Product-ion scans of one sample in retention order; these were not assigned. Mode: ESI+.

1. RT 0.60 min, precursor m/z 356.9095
    m/z: 90.977; Int: 100
    m/z: 106.951; Int: 1
    m/z: 219.083; Int: 1
    m/z: 220.088; Int: 3
    m/z: 220.935; Int: 74
    m/z: 221.939; Int: 3
    m/z: 238.945; Int: 1
    m/z: 288.922; Int: 35
    m/z: 289.926; Int: 2

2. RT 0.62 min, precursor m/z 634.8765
    m/z: 80.948; Int: 73
    m/z: 82.945; Int: 33
    m/z: 96.922; Int: 67
    m/z: 112.896; Int: 31
    m/z: 150.014; Int: 36
    m/z: 164.030; Int: 77
    m/z: 169.986; Int: 34
    m/z: 191.041; Int: 100
    m/z: 207.015; Int: 49
    m/z: 220.067; Int: 27

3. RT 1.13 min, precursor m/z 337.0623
    m/z: 79.991; Int: 3
    m/z: 80.948; Int: 5
    m/z: 149.018; Int: 4
    m/z: 161.049; Int: 3
    m/z: 231.056; Int: 8
    m/z: 246.081; Int: 3
    m/z: 281.033; Int: 4
    m/z: 289.061; Int: 19
    m/z: 317.056; Int: 100
    m/z: 318.060; Int: 14

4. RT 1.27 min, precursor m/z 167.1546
    m/z: 84.960; Int: 100
    m/z: 102.970; Int: 25
    m/z: 109.065; Int: 3
    m/z: 120.981; Int: 15
    m/z: 125.987; Int: 6
    m/z: 128.020; Int: 3
    m/z: 138.992; Int: 2
    m/z: 143.997; Int: 10
    m/z: 146.030; Int: 2
    m/z: 167.155; Int: 19

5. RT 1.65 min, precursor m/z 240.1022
    m/z: 60.081; Int: 6
    m/z: 79.012; Int: 3
    m/z: 84.960; Int: 6
    m/z: 100.112; Int: 2
    m/z: 111.981; Int: 2
    m/z: 150.042; Int: 3
    m/z: 164.060; Int: 2
    m/z: 181.050; Int: 6
    m/z: 216.951; Int: 5
    m/z: 240.102; Int: 100

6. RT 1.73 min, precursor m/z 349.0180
    m/z: 112.100; Int: 18
    m/z: 199.049; Int: 18
    m/z: 207.976; Int: 18
    m/z: 215.033; Int: 15
    m/z: 233.043; Int: 63
    m/z: 235.039; Int: 17
    m/z: 259.023; Int: 17
    m/z: 261.038; Int: 35
    m/z: 305.028; Int: 51
    m/z: 349.018; Int: 100

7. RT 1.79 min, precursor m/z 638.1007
    m/z: 91.891; Int: 7
    m/z: 132.066; Int: 26
    m/z: 160.061; Int: 100
    m/z: 161.064; Int: 5
    m/z: 184.808; Int: 2
    m/z: 235.187; Int: 3
    m/z: 241.248; Int: 3
    m/z: 293.098; Int: 72
    m/z: 294.102; Int: 8
    m/z: 521.367; Int: 3

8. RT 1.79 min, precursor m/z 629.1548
    m/z: 91.891; Int: 3
    m/z: 160.061; Int: 8
    m/z: 204.025; Int: 6
    m/z: 315.080; Int: 18
    m/z: 316.081; Int: 3
    m/z: 326.969; Int: 3
    m/z: 337.062; Int: 100
    m/z: 338.066; Int: 12
    m/z: 342.665; Int: 3
    m/z: 587.855; Int: 3

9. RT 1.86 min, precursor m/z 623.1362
    m/z: 225.055; Int: 12
    m/z: 243.066; Int: 10
    m/z: 269.045; Int: 10
    m/z: 287.056; Int: 31
    m/z: 288.060; Int: 6
    m/z: 305.067; Int: 11
    m/z: 331.045; Int: 100
    m/z: 332.048; Int: 13
    m/z: 458.801; Int: 6
    m/z: 550.417; Int: 5

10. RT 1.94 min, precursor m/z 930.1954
    m/z: 132.066; Int: 12
    m/z: 160.061; Int: 88
    m/z: 194.827; Int: 3
    m/z: 209.821; Int: 3
    m/z: 293.098; Int: 100
    m/z: 294.102; Int: 10
    m/z: 599.904; Int: 3
    m/z: 645.532; Int: 3
    m/z: 775.726; Int: 4
    m/z: 927.529; Int: 3

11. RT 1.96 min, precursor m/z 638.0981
    m/z: 88.039; Int: 2
    m/z: 114.055; Int: 3
    m/z: 132.066; Int: 35
    m/z: 160.061; Int: 100
    m/z: 161.064; Int: 7
    m/z: 247.093; Int: 4
    m/z: 293.098; Int: 72
    m/z: 294.102; Int: 6
    m/z: 303.027; Int: 2
    m/z: 347.019; Int: 4

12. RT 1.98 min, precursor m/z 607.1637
    m/z: 160.061; Int: 13
    m/z: 176.935; Int: 5
    m/z: 200.029; Int: 5
    m/z: 293.098; Int: 17
    m/z: 315.067; Int: 53
    m/z: 315.081; Int: 100
    m/z: 316.070; Int: 18
    m/z: 316.086; Int: 8
    m/z: 353.434; Int: 5
    m/z: 591.714; Int: 5

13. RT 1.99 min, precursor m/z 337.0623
    m/z: 132.004; Int: 14
    m/z: 138.053; Int: 7
    m/z: 175.046; Int: 6
    m/z: 203.077; Int: 14
    m/z: 204.025; Int: 27
    m/z: 267.046; Int: 6
    m/z: 279.056; Int: 17
    m/z: 289.061; Int: 11
    m/z: 317.057; Int: 27
    m/z: 337.063; Int: 100

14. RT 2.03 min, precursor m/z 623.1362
    m/z: 225.055; Int: 16
    m/z: 243.065; Int: 16
    m/z: 261.076; Int: 5
    m/z: 269.044; Int: 5
    m/z: 287.055; Int: 34
    m/z: 305.066; Int: 14
    m/z: 331.025; Int: 4
    m/z: 331.045; Int: 100
    m/z: 332.048; Int: 11
    m/z: 349.055; Int: 5

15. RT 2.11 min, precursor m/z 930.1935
    m/z: 64.089; Int: 3
    m/z: 132.066; Int: 18
    m/z: 159.060; Int: 3
    m/z: 160.061; Int: 78
    m/z: 161.064; Int: 4
    m/z: 171.005; Int: 3
    m/z: 293.098; Int: 100
    m/z: 294.102; Int: 7
    m/z: 347.018; Int: 9
    m/z: 409.335; Int: 4

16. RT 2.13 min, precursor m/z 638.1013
    m/z: 88.039; Int: 2
    m/z: 91.892; Int: 3
    m/z: 114.055; Int: 2
    m/z: 132.066; Int: 31
    m/z: 160.061; Int: 100
    m/z: 161.064; Int: 7
    m/z: 247.093; Int: 2
    m/z: 293.098; Int: 59
    m/z: 294.102; Int: 8
    m/z: 347.017; Int: 5

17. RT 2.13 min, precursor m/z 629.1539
    m/z: 132.004; Int: 2
    m/z: 132.066; Int: 4
    m/z: 160.061; Int: 8
    m/z: 204.025; Int: 8
    m/z: 279.056; Int: 4
    m/z: 293.099; Int: 7
    m/z: 315.080; Int: 21
    m/z: 337.063; Int: 100
    m/z: 338.066; Int: 12
    m/z: 339.066; Int: 2

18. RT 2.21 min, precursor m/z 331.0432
    m/z: 56.965; Int: 26
    m/z: 125.108; Int: 12
    m/z: 199.076; Int: 18
    m/z: 225.055; Int: 57
    m/z: 243.065; Int: 68
    m/z: 261.076; Int: 13
    m/z: 269.045; Int: 36
    m/z: 287.055; Int: 100
    m/z: 305.066; Int: 32
    m/z: 331.046; Int: 45

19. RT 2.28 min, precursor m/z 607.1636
    m/z: 160.061; Int: 17
    m/z: 168.847; Int: 5
    m/z: 293.099; Int: 13
    m/z: 315.067; Int: 64
    m/z: 315.081; Int: 100
    m/z: 316.069; Int: 11
    m/z: 316.085; Int: 18
    m/z: 327.956; Int: 5
    m/z: 458.522; Int: 5
    m/z: 561.597; Int: 7

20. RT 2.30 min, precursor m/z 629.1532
    m/z: 91.890; Int: 2
    m/z: 132.066; Int: 3
    m/z: 160.061; Int: 10
    m/z: 203.077; Int: 4
    m/z: 204.025; Int: 6
    m/z: 279.057; Int: 3
    m/z: 293.098; Int: 7
    m/z: 315.080; Int: 18
    m/z: 337.062; Int: 100
    m/z: 338.066; Int: 12

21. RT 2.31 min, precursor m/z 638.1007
    m/z: 88.039; Int: 2
    m/z: 132.066; Int: 29
    m/z: 133.069; Int: 2
    m/z: 160.061; Int: 100
    m/z: 161.064; Int: 5
    m/z: 247.092; Int: 2
    m/z: 293.098; Int: 66
    m/z: 294.102; Int: 5
    m/z: 347.017; Int: 6
    m/z: 620.610; Int: 2

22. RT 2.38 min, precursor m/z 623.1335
    m/z: 199.076; Int: 5
    m/z: 225.055; Int: 13
    m/z: 243.066; Int: 20
    m/z: 261.077; Int: 7
    m/z: 269.045; Int: 11
    m/z: 287.055; Int: 38
    m/z: 305.066; Int: 16
    m/z: 331.045; Int: 100
    m/z: 332.048; Int: 9
    m/z: 349.056; Int: 5

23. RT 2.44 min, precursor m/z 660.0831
    m/z: 91.891; Int: 13
    m/z: 154.002; Int: 3
    m/z: 315.080; Int: 100
    m/z: 316.083; Int: 11
    m/z: 366.005; Int: 3
    m/z: 368.999; Int: 4
    m/z: 432.777; Int: 4
    m/z: 434.281; Int: 3
    m/z: 456.775; Int: 4
    m/z: 515.617; Int: 4

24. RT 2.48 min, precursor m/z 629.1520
    m/z: 91.892; Int: 2
    m/z: 160.061; Int: 8
    m/z: 203.077; Int: 3
    m/z: 204.025; Int: 5
    m/z: 247.066; Int: 2
    m/z: 279.056; Int: 5
    m/z: 293.099; Int: 5
    m/z: 315.080; Int: 16
    m/z: 337.062; Int: 100
    m/z: 338.066; Int: 11

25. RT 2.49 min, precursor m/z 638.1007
    m/z: 86.060; Int: 4
    m/z: 88.040; Int: 3
    m/z: 114.055; Int: 2
    m/z: 132.066; Int: 30
    m/z: 160.061; Int: 100
    m/z: 161.064; Int: 7
    m/z: 293.098; Int: 71
    m/z: 294.102; Int: 9
    m/z: 303.028; Int: 3
    m/z: 347.017; Int: 6

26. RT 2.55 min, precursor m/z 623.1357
    m/z: 225.055; Int: 9
    m/z: 243.066; Int: 15
    m/z: 269.045; Int: 8
    m/z: 287.055; Int: 39
    m/z: 288.058; Int: 5
    m/z: 305.066; Int: 17
    m/z: 331.045; Int: 100
    m/z: 332.048; Int: 10
    m/z: 349.056; Int: 10
    m/z: 480.089; Int: 5

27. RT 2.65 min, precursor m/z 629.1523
    m/z: 160.060; Int: 5
    m/z: 203.078; Int: 3
    m/z: 204.025; Int: 6
    m/z: 217.056; Int: 2
    m/z: 247.067; Int: 2
    m/z: 279.057; Int: 3
    m/z: 293.099; Int: 3
    m/z: 315.080; Int: 19
    m/z: 337.062; Int: 100
    m/z: 338.066; Int: 10

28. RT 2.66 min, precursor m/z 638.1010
    m/z: 88.039; Int: 3
    m/z: 132.066; Int: 34
    m/z: 160.061; Int: 100
    m/z: 161.064; Int: 10
    m/z: 247.093; Int: 2
    m/z: 293.098; Int: 59
    m/z: 294.100; Int: 6
    m/z: 328.902; Int: 2
    m/z: 347.018; Int: 5
    m/z: 628.591; Int: 3

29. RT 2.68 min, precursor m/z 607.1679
    m/z: 160.061; Int: 18
    m/z: 293.098; Int: 8
    m/z: 315.067; Int: 50
    m/z: 315.083; Int: 100
    m/z: 316.068; Int: 12
    m/z: 316.085; Int: 13
    m/z: 479.373; Int: 7
    m/z: 516.154; Int: 7
    m/z: 535.066; Int: 7
    m/z: 544.398; Int: 7

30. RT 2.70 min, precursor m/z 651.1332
    m/z: 89.961; Int: 4
    m/z: 91.891; Int: 11
    m/z: 263.013; Int: 4
    m/z: 315.080; Int: 100
    m/z: 316.084; Int: 6
    m/z: 319.274; Int: 4
    m/z: 339.277; Int: 4
    m/z: 359.044; Int: 29
    m/z: 385.301; Int: 4
    m/z: 437.765; Int: 4

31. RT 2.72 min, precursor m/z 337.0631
    m/z: 132.004; Int: 11
    m/z: 138.053; Int: 5
    m/z: 175.046; Int: 6
    m/z: 203.077; Int: 11
    m/z: 204.025; Int: 23
    m/z: 215.088; Int: 5
    m/z: 221.088; Int: 5
    m/z: 279.057; Int: 12
    m/z: 317.056; Int: 13
    m/z: 337.063; Int: 100

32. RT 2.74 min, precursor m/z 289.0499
    m/z: 91.892; Int: 6
    m/z: 174.023; Int: 8
    m/z: 215.050; Int: 6
    m/z: 217.065; Int: 13
    m/z: 235.076; Int: 12
    m/z: 243.044; Int: 9
    m/z: 261.055; Int: 100
    m/z: 262.058; Int: 6
    m/z: 279.066; Int: 29
    m/z: 284.071; Int: 16

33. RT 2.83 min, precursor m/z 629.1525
    m/z: 138.053; Int: 3
    m/z: 160.061; Int: 3
    m/z: 203.078; Int: 4
    m/z: 204.025; Int: 7
    m/z: 247.067; Int: 3
    m/z: 279.056; Int: 4
    m/z: 293.099; Int: 2
    m/z: 315.080; Int: 20
    m/z: 337.062; Int: 100
    m/z: 338.067; Int: 11

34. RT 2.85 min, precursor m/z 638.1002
    m/z: 114.055; Int: 3
    m/z: 132.066; Int: 35
    m/z: 160.061; Int: 100
    m/z: 161.064; Int: 6
    m/z: 247.301; Int: 3
    m/z: 293.098; Int: 69
    m/z: 294.102; Int: 10
    m/z: 340.177; Int: 3
    m/z: 347.016; Int: 4
    m/z: 536.002; Int: 3

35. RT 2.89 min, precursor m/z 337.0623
    m/z: 132.004; Int: 11
    m/z: 138.053; Int: 5
    m/z: 178.009; Int: 4
    m/z: 203.077; Int: 12
    m/z: 204.025; Int: 24
    m/z: 247.067; Int: 6
    m/z: 279.057; Int: 13
    m/z: 289.062; Int: 5
    m/z: 317.057; Int: 15
    m/z: 337.063; Int: 100

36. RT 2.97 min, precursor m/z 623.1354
    m/z: 225.055; Int: 13
    m/z: 243.066; Int: 20
    m/z: 261.076; Int: 7
    m/z: 269.045; Int: 10
    m/z: 287.055; Int: 47
    m/z: 288.194; Int: 5
    m/z: 305.066; Int: 15
    m/z: 331.045; Int: 100
    m/z: 332.050; Int: 11
    m/z: 346.784; Int: 6

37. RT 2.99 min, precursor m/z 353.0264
    m/z: 91.891; Int: 12
    m/z: 96.957; Int: 10
    m/z: 167.995; Int: 12
    m/z: 251.009; Int: 7
    m/z: 265.049; Int: 11
    m/z: 307.022; Int: 9
    m/z: 309.039; Int: 14
    m/z: 317.057; Int: 22
    m/z: 327.048; Int: 7
    m/z: 353.027; Int: 100

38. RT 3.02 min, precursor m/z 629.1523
    m/z: 91.891; Int: 3
    m/z: 160.061; Int: 3
    m/z: 203.078; Int: 3
    m/z: 204.025; Int: 6
    m/z: 247.067; Int: 2
    m/z: 279.056; Int: 5
    m/z: 293.099; Int: 3
    m/z: 315.080; Int: 17
    m/z: 337.062; Int: 100
    m/z: 338.066; Int: 10

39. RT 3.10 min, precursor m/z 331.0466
    m/z: 56.965; Int: 29
    m/z: 181.065; Int: 12
    m/z: 199.076; Int: 26
    m/z: 225.055; Int: 59
    m/z: 243.065; Int: 69
    m/z: 261.077; Int: 18
    m/z: 269.045; Int: 35
    m/z: 287.055; Int: 100
    m/z: 288.059; Int: 11
    m/z: 305.066; Int: 42

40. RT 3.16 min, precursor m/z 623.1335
    m/z: 225.055; Int: 13
    m/z: 241.071; Int: 9
    m/z: 243.065; Int: 18
    m/z: 261.076; Int: 10
    m/z: 287.055; Int: 38
    m/z: 305.065; Int: 18
    m/z: 331.045; Int: 100
    m/z: 332.050; Int: 15
    m/z: 361.296; Int: 8
    m/z: 616.256; Int: 9

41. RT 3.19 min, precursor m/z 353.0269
    m/z: 91.891; Int: 18
    m/z: 96.957; Int: 12
    m/z: 134.998; Int: 12
    m/z: 183.990; Int: 13
    m/z: 186.006; Int: 15
    m/z: 251.009; Int: 10
    m/z: 265.047; Int: 16
    m/z: 309.036; Int: 17
    m/z: 317.056; Int: 27
    m/z: 353.026; Int: 100

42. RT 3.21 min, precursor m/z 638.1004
    m/z: 132.066; Int: 29
    m/z: 160.061; Int: 100
    m/z: 161.064; Int: 9
    m/z: 285.046; Int: 4
    m/z: 293.098; Int: 64
    m/z: 342.700; Int: 4
    m/z: 426.491; Int: 4
    m/z: 494.962; Int: 5
    m/z: 594.971; Int: 4
    m/z: 615.755; Int: 4

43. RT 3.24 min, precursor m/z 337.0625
    m/z: 132.004; Int: 9
    m/z: 175.046; Int: 7
    m/z: 203.077; Int: 16
    m/z: 204.025; Int: 28
    m/z: 221.088; Int: 7
    m/z: 233.052; Int: 8
    m/z: 247.067; Int: 7
    m/z: 279.057; Int: 14
    m/z: 317.056; Int: 14
    m/z: 337.063; Int: 100

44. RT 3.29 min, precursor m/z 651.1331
    m/z: 91.892; Int: 4
    m/z: 269.049; Int: 5
    m/z: 287.059; Int: 3
    m/z: 315.080; Int: 100
    m/z: 316.084; Int: 13
    m/z: 316.987; Int: 3
    m/z: 359.045; Int: 32
    m/z: 391.417; Int: 3
    m/z: 588.839; Int: 3
    m/z: 598.545; Int: 3

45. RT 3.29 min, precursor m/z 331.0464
    m/z: 56.965; Int: 24
    m/z: 199.076; Int: 31
    m/z: 217.086; Int: 9
    m/z: 225.055; Int: 62
    m/z: 243.065; Int: 62
    m/z: 261.076; Int: 22
    m/z: 269.045; Int: 32
    m/z: 287.055; Int: 100
    m/z: 305.066; Int: 39
    m/z: 328.081; Int: 9

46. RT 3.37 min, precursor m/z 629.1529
    m/z: 91.891; Int: 4
    m/z: 160.061; Int: 2
    m/z: 203.077; Int: 4
    m/z: 204.025; Int: 5
    m/z: 217.056; Int: 2
    m/z: 221.087; Int: 2
    m/z: 279.057; Int: 3
    m/z: 315.080; Int: 14
    m/z: 337.062; Int: 100
    m/z: 338.066; Int: 11

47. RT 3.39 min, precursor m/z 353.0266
    m/z: 96.958; Int: 19
    m/z: 123.081; Int: 9
    m/z: 167.995; Int: 8
    m/z: 183.990; Int: 13
    m/z: 186.006; Int: 13
    m/z: 251.010; Int: 11
    m/z: 265.048; Int: 17
    m/z: 309.038; Int: 21
    m/z: 317.057; Int: 15
    m/z: 353.026; Int: 100

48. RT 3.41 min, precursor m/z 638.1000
    m/z: 132.066; Int: 33
    m/z: 160.061; Int: 100
    m/z: 161.064; Int: 6
    m/z: 198.026; Int: 5
    m/z: 276.107; Int: 5
    m/z: 280.729; Int: 5
    m/z: 293.098; Int: 57
    m/z: 294.101; Int: 6
    m/z: 412.428; Int: 4
    m/z: 588.207; Int: 5

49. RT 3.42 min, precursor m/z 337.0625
    m/z: 132.004; Int: 14
    m/z: 138.053; Int: 7
    m/z: 175.046; Int: 8
    m/z: 178.009; Int: 5
    m/z: 203.077; Int: 14
    m/z: 204.025; Int: 21
    m/z: 233.051; Int: 7
    m/z: 279.057; Int: 19
    m/z: 317.057; Int: 5
    m/z: 337.063; Int: 100

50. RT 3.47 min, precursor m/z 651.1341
    m/z: 91.890; Int: 5
    m/z: 91.892; Int: 4
    m/z: 182.043; Int: 3
    m/z: 269.048; Int: 4
    m/z: 271.063; Int: 3
    m/z: 315.080; Int: 100
    m/z: 316.084; Int: 13
    m/z: 359.045; Int: 32
    m/z: 360.049; Int: 3
    m/z: 506.896; Int: 3

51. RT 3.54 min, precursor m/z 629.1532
    m/z: 160.061; Int: 3
    m/z: 203.077; Int: 2
    m/z: 204.025; Int: 4
    m/z: 221.087; Int: 2
    m/z: 233.051; Int: 2
    m/z: 279.057; Int: 4
    m/z: 315.080; Int: 15
    m/z: 316.084; Int: 2
    m/z: 337.062; Int: 100
    m/z: 338.066; Int: 10

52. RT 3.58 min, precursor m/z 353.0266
    m/z: 91.892; Int: 10
    m/z: 96.957; Int: 16
    m/z: 134.998; Int: 13
    m/z: 183.990; Int: 12
    m/z: 251.009; Int: 16
    m/z: 265.048; Int: 16
    m/z: 308.900; Int: 8
    m/z: 309.037; Int: 11
    m/z: 317.057; Int: 11
    m/z: 353.026; Int: 100

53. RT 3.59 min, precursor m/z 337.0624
    m/z: 132.004; Int: 14
    m/z: 138.053; Int: 9
    m/z: 175.046; Int: 6
    m/z: 203.077; Int: 10
    m/z: 204.025; Int: 30
    m/z: 221.088; Int: 5
    m/z: 233.052; Int: 5
    m/z: 265.065; Int: 6
    m/z: 279.057; Int: 16
    m/z: 337.063; Int: 100

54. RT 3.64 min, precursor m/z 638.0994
    m/z: 132.066; Int: 42
    m/z: 160.061; Int: 100
    m/z: 168.104; Int: 6
    m/z: 243.271; Int: 6
    m/z: 247.093; Int: 7
    m/z: 293.098; Int: 72
    m/z: 294.101; Int: 8
    m/z: 378.254; Int: 8
    m/z: 386.801; Int: 6
    m/z: 386.832; Int: 7

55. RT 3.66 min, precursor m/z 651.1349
    m/z: 90.946; Int: 3
    m/z: 241.024; Int: 2
    m/z: 269.048; Int: 3
    m/z: 287.060; Int: 3
    m/z: 315.080; Int: 100
    m/z: 316.084; Int: 10
    m/z: 359.045; Int: 33
    m/z: 360.048; Int: 4
    m/z: 555.142; Int: 2
    m/z: 639.140; Int: 2

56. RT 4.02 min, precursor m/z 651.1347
    m/z: 85.888; Int: 3
    m/z: 154.947; Int: 3
    m/z: 202.892; Int: 3
    m/z: 236.980; Int: 3
    m/z: 269.048; Int: 8
    m/z: 315.080; Int: 100
    m/z: 316.083; Int: 13
    m/z: 317.085; Int: 3
    m/z: 359.045; Int: 38
    m/z: 499.136; Int: 3

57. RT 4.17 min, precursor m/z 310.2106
    m/z: 123.042; Int: 10
    m/z: 125.060; Int: 11
    m/z: 163.073; Int: 4
    m/z: 174.224; Int: 4
    m/z: 237.042; Int: 4
    m/z: 247.787; Int: 4
    m/z: 250.178; Int: 100
    m/z: 251.181; Int: 20
    m/z: 251.315; Int: 4
    m/z: 271.165; Int: 5

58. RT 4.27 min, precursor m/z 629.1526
    m/z: 91.890; Int: 4
    m/z: 91.892; Int: 5
    m/z: 204.024; Int: 8
    m/z: 228.785; Int: 3
    m/z: 279.057; Int: 5
    m/z: 315.080; Int: 20
    m/z: 316.084; Int: 4
    m/z: 337.062; Int: 100
    m/z: 338.065; Int: 15
    m/z: 573.625; Int: 3

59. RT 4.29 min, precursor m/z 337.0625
    m/z: 132.004; Int: 14
    m/z: 138.053; Int: 5
    m/z: 146.019; Int: 5
    m/z: 175.046; Int: 6
    m/z: 203.077; Int: 12
    m/z: 204.025; Int: 23
    m/z: 217.056; Int: 5
    m/z: 247.067; Int: 6
    m/z: 279.057; Int: 12
    m/z: 337.062; Int: 100

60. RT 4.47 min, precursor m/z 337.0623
    m/z: 132.004; Int: 13
    m/z: 138.053; Int: 6
    m/z: 203.077; Int: 12
    m/z: 204.025; Int: 20
    m/z: 217.056; Int: 6
    m/z: 221.087; Int: 5
    m/z: 233.051; Int: 6
    m/z: 247.067; Int: 7
    m/z: 279.057; Int: 12
    m/z: 337.063; Int: 100

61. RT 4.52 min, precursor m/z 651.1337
    m/z: 193.903; Int: 6
    m/z: 315.080; Int: 100
    m/z: 316.084; Int: 19
    m/z: 359.046; Int: 34
    m/z: 497.742; Int: 5
    m/z: 515.040; Int: 5
    m/z: 522.981; Int: 5
    m/z: 552.755; Int: 6
    m/z: 564.875; Int: 5
    m/z: 623.669; Int: 6

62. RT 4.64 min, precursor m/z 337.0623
    m/z: 132.004; Int: 12
    m/z: 138.053; Int: 6
    m/z: 175.046; Int: 5
    m/z: 203.077; Int: 11
    m/z: 204.025; Int: 22
    m/z: 221.087; Int: 5
    m/z: 247.066; Int: 6
    m/z: 278.209; Int: 8
    m/z: 279.057; Int: 17
    m/z: 337.062; Int: 100

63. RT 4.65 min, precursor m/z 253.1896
    m/z: 95.086; Int: 9
    m/z: 107.086; Int: 9
    m/z: 109.101; Int: 9
    m/z: 121.101; Int: 9
    m/z: 123.081; Int: 11
    m/z: 135.117; Int: 11
    m/z: 137.097; Int: 16
    m/z: 165.089; Int: 10
    m/z: 177.128; Int: 8
    m/z: 253.189; Int: 100

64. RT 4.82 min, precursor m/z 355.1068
    m/z: 90.977; Int: 100
    m/z: 153.811; Int: 7
    m/z: 181.000; Int: 7
    m/z: 220.935; Int: 57
    m/z: 253.007; Int: 8
    m/z: 259.119; Int: 33
    m/z: 288.923; Int: 29
    m/z: 305.071; Int: 41
    m/z: 308.901; Int: 17
    m/z: 346.398; Int: 7

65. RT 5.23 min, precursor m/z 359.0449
    m/z: 90.977; Int: 17
    m/z: 138.053; Int: 8
    m/z: 193.919; Int: 7
    m/z: 199.991; Int: 19
    m/z: 204.025; Int: 14
    m/z: 257.049; Int: 8
    m/z: 269.049; Int: 64
    m/z: 287.059; Int: 16
    m/z: 301.039; Int: 15
    m/z: 359.045; Int: 100

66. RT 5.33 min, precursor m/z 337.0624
    m/z: 80.948; Int: 8
    m/z: 132.004; Int: 19
    m/z: 138.053; Int: 5
    m/z: 175.046; Int: 7
    m/z: 203.078; Int: 13
    m/z: 204.024; Int: 21
    m/z: 221.088; Int: 7
    m/z: 247.067; Int: 7
    m/z: 279.057; Int: 12
    m/z: 337.062; Int: 100

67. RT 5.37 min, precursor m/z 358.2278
    m/z: 90.977; Int: 10
    m/z: 132.003; Int: 9
    m/z: 199.991; Int: 12
    m/z: 255.033; Int: 7
    m/z: 257.048; Int: 6
    m/z: 269.049; Int: 46
    m/z: 270.052; Int: 6
    m/z: 301.038; Int: 10
    m/z: 354.068; Int: 8
    m/z: 358.228; Int: 100

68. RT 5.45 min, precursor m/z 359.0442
    m/z: 90.977; Int: 15
    m/z: 189.062; Int: 6
    m/z: 199.991; Int: 13
    m/z: 204.025; Int: 11
    m/z: 255.033; Int: 11
    m/z: 269.049; Int: 41
    m/z: 287.059; Int: 18
    m/z: 301.039; Int: 12
    m/z: 323.019; Int: 6
    m/z: 359.045; Int: 100

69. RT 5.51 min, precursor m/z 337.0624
    m/z: 80.948; Int: 10
    m/z: 90.977; Int: 7
    m/z: 132.004; Int: 9
    m/z: 138.053; Int: 8
    m/z: 175.046; Int: 7
    m/z: 203.077; Int: 8
    m/z: 204.025; Int: 32
    m/z: 247.066; Int: 9
    m/z: 279.057; Int: 23
    m/z: 337.063; Int: 100

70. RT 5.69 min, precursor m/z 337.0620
    m/z: 80.948; Int: 9
    m/z: 90.977; Int: 6
    m/z: 99.972; Int: 6
    m/z: 132.004; Int: 11
    m/z: 161.062; Int: 6
    m/z: 203.077; Int: 9
    m/z: 204.025; Int: 16
    m/z: 221.087; Int: 7
    m/z: 279.057; Int: 15
    m/z: 337.062; Int: 100

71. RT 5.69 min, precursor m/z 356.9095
    m/z: 80.948; Int: 6
    m/z: 90.977; Int: 100
    m/z: 131.090; Int: 5
    m/z: 220.935; Int: 55
    m/z: 243.032; Int: 5
    m/z: 259.156; Int: 5
    m/z: 273.260; Int: 5
    m/z: 288.923; Int: 27
    m/z: 289.015; Int: 5
    m/z: 341.675; Int: 5

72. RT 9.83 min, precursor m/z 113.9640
    m/z: 71.029; Int: 100
    m/z: 72.028; Int: 15
    m/z: 72.081; Int: 19
    m/z: 72.937; Int: 18
    m/z: 80.035; Int: 32
    m/z: 81.033; Int: 6
    m/z: 83.038; Int: 6
    m/z: 90.948; Int: 10
    m/z: 94.045; Int: 7
    m/z: 100.024; Int: 5

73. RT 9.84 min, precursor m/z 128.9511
    m/z: 77.999; Int: 6
    m/z: 86.007; Int: 7
    m/z: 87.004; Int: 100
    m/z: 88.953; Int: 6
    m/z: 96.009; Int: 17
    m/z: 98.014; Int: 3
    m/z: 110.020; Int: 5
    m/z: 111.969; Int: 3
    m/z: 112.967; Int: 4
    m/z: 113.964; Int: 42

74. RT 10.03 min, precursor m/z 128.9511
    m/z: 77.999; Int: 7
    m/z: 86.007; Int: 8
    m/z: 87.004; Int: 100
    m/z: 87.055; Int: 4
    m/z: 88.953; Int: 8
    m/z: 96.009; Int: 19
    m/z: 97.008; Int: 6
    m/z: 105.003; Int: 4
    m/z: 110.020; Int: 4
    m/z: 113.964; Int: 46

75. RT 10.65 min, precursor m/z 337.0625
    m/z: 132.004; Int: 15
    m/z: 203.077; Int: 13
    m/z: 204.025; Int: 20
    m/z: 215.087; Int: 12
    m/z: 217.056; Int: 7
    m/z: 252.000; Int: 7
    m/z: 267.046; Int: 16
    m/z: 279.056; Int: 19
    m/z: 317.056; Int: 12
    m/z: 337.063; Int: 100

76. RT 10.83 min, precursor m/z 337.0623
    m/z: 132.004; Int: 16
    m/z: 203.078; Int: 12
    m/z: 204.025; Int: 19
    m/z: 247.066; Int: 7
    m/z: 265.066; Int: 5
    m/z: 267.045; Int: 5
    m/z: 279.057; Int: 13
    m/z: 311.036; Int: 6
    m/z: 317.056; Int: 7
    m/z: 337.063; Int: 100

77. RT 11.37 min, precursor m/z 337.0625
    m/z: 132.004; Int: 14
    m/z: 138.053; Int: 11
    m/z: 203.077; Int: 19
    m/z: 204.025; Int: 18
    m/z: 215.087; Int: 14
    m/z: 221.088; Int: 10
    m/z: 267.045; Int: 18
    m/z: 279.057; Int: 14
    m/z: 317.057; Int: 14
    m/z: 337.063; Int: 100

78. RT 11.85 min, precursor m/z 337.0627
    m/z: 132.004; Int: 12
    m/z: 146.019; Int: 8
    m/z: 175.045; Int: 8
    m/z: 197.077; Int: 13
    m/z: 203.077; Int: 12
    m/z: 204.024; Int: 15
    m/z: 247.066; Int: 8
    m/z: 267.045; Int: 10
    m/z: 279.057; Int: 16
    m/z: 337.063; Int: 100

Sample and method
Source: Rattus norvegicus
MS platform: Q Exactive
This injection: sex: male
Title: Nicotine Feeding Response Metabolomics
Tags: nicotine, untargetted metabolomics
